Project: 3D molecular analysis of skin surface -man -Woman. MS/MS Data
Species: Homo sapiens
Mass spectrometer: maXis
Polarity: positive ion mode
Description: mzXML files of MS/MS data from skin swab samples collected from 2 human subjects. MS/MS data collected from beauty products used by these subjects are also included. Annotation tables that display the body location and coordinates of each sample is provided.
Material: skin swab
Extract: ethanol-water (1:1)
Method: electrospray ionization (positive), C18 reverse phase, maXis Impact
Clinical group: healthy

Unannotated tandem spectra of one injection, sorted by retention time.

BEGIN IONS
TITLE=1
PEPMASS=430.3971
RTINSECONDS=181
99.049 100
115.041 95
269.085 78
388.086 64
216.121 57
199.023 55
106.058 54
184.134 54
242.121 54
116.041 49
END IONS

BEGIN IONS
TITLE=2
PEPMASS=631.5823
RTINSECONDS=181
287.142 100
513.213 92
283.184 89
293.080 89
541.084 86
400.102 81
431.167 80
518.533 77
267.159 70
344.947 67
END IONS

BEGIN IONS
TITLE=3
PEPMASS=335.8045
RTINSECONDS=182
316.181 100
230.109 95
93.074 86
190.051 85
211.112 85
100.931 81
152.057 78
327.165 78
327.665 78
174.992 75
END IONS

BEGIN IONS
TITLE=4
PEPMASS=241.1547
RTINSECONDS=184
234.116 100
99.047 95
159.066 95
224.052 91
239.022 89
239.126 89
125.093 79
160.071 77
239.085 70
152.937 67
END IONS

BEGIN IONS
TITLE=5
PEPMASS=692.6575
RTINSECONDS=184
675.384 100
676.388 92
177.112 40
642.408 32
279.066 32
512.109 32
120.082 31
448.678 30
193.128 29
447.128 29
END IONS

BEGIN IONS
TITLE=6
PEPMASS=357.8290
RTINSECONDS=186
349.184 100
250.155 77
230.115 73
349.682 69
347.209 65
217.110 59
297.158 59
299.061 57
158.111 56
240.128 56
END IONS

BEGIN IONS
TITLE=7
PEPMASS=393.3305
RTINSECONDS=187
252.130 100
344.865 100
195.126 98
149.039 94
327.194 94
222.090 92
231.115 86
280.274 86
285.199 86
312.100 86
END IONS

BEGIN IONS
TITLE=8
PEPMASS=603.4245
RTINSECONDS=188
337.094 100
324.991 98
442.306 98
205.096 86
223.058 84
596.345 84
317.137 82
372.049 82
435.972 82
199.051 80
END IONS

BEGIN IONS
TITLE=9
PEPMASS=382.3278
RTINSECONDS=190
248.140 100
249.141 88
371.193 75
191.040 67
371.695 67
167.892 65
287.145 65
218.137 63
133.086 59
372.204 59
END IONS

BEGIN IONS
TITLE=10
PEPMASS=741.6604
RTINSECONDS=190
547.280 100
355.135 87
635.185 83
401.155 80
671.038 80
235.091 78
161.054 77
383.158 77
532.995 75
683.201 75
END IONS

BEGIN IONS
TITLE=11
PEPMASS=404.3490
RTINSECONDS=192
393.209 100
393.704 57
401.727 43
272.149 27
274.138 26
199.219 24
218.113 24
401.200 23
294.088 23
394.722 23
END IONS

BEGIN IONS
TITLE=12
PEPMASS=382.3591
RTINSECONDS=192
133.085 100
285.160 93
241.135 56
166.092 39
177.167 38
318.673 37
262.267 36
267.119 36
245.133 35
338.201 35
END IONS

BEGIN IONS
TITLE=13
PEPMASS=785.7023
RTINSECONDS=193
506.916 100
123.045 98
95.087 93
601.204 93
290.129 91
499.346 91
603.206 89
692.662 89
404.351 82
677.620 82
END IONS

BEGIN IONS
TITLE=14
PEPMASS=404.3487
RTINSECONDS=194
393.211 100
402.121 88
397.728 61
394.133 52
374.097 51
393.710 50
394.216 47
401.192 46
355.150 45
371.201 45
END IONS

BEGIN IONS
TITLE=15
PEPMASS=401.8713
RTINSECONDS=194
393.207 100
393.712 75
382.729 36
393.337 36
391.227 34
218.090 33
252.123 33
137.071 30
211.094 30
123.080 28
END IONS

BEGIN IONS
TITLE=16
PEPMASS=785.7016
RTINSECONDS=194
289.073 100
457.857 94
462.116 90
279.032 79
530.209 78
501.206 76
616.053 73
769.023 73
242.092 70
631.254 70
END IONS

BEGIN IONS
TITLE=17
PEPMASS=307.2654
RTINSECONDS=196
215.138 100
107.050 88
111.983 80
221.023 80
272.878 74
263.170 66
276.287 66
301.007 64
227.123 60
195.137 56
END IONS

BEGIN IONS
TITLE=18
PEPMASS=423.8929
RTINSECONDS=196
415.222 100
415.723 65
416.224 50
412.747 47
274.146 43
404.227 41
309.175 29
404.728 26
133.087 25
238.096 25
END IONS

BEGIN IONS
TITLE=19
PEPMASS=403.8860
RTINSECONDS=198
395.720 100
395.226 82
232.126 58
393.248 58
393.750 52
122.065 50
393.197 49
304.959 48
209.052 47
136.078 46
END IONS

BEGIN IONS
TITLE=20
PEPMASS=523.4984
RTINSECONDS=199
464.978 100
301.115 98
316.184 97
512.297 95
479.769 86
133.082 83
519.279 81
520.805 81
258.079 78
294.163 75
END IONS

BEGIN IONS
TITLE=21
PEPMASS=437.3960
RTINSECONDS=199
355.093 100
181.052 91
434.755 91
294.682 90
293.184 85
373.216 81
123.045 78
285.171 78
346.170 78
125.100 76
END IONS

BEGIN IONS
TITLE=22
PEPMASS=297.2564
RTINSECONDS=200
257.249 100
258.247 82
133.107 65
159.057 62
261.188 61
135.072 57
201.128 54
173.135 49
295.204 48
223.114 47
END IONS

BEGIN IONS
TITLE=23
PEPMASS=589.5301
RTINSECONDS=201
578.324 100
587.333 99
579.325 96
586.839 94
543.631 72
567.293 69
161.063 67
325.683 61
555.591 58
243.133 57
END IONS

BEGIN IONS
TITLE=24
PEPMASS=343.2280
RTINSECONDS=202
181.050 100
325.096 46
341.155 33
292.078 26
295.131 24
137.074 23
162.126 21
104.057 19
280.027 19
299.115 17
END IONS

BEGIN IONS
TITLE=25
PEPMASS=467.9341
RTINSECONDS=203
459.245 100
456.777 25
436.212 24
139.041 22
278.006 22
329.685 22
437.235 21
321.210 21
427.212 21
448.258 21
END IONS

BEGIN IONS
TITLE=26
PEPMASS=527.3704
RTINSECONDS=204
181.049 100
185.082 77
153.057 76
343.100 64
492.264 54
247.102 51
426.894 47
233.071 45
397.227 43
490.227 43
END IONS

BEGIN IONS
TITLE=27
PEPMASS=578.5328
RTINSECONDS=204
576.345 100
387.096 66
415.229 64
575.854 64
382.218 63
546.822 60
557.299 60
235.069 59
499.207 59
518.974 56
END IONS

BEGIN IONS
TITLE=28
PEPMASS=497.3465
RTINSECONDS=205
151.039 100
169.050 55
295.087 37
313.094 37
197.059 36
489.262 34
152.040 32
385.129 29
170.056 27
171.049 27
END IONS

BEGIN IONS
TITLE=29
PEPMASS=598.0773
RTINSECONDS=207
589.339 100
217.109 75
114.070 73
523.471 69
151.038 68
565.814 68
596.302 67
500.105 64
261.130 63
534.311 63
END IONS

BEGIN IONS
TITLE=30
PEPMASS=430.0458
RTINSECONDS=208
415.138 100
422.719 87
427.878 85
232.091 78
262.144 76
252.811 74
179.017 71
229.136 69
411.232 69
109.062 65
END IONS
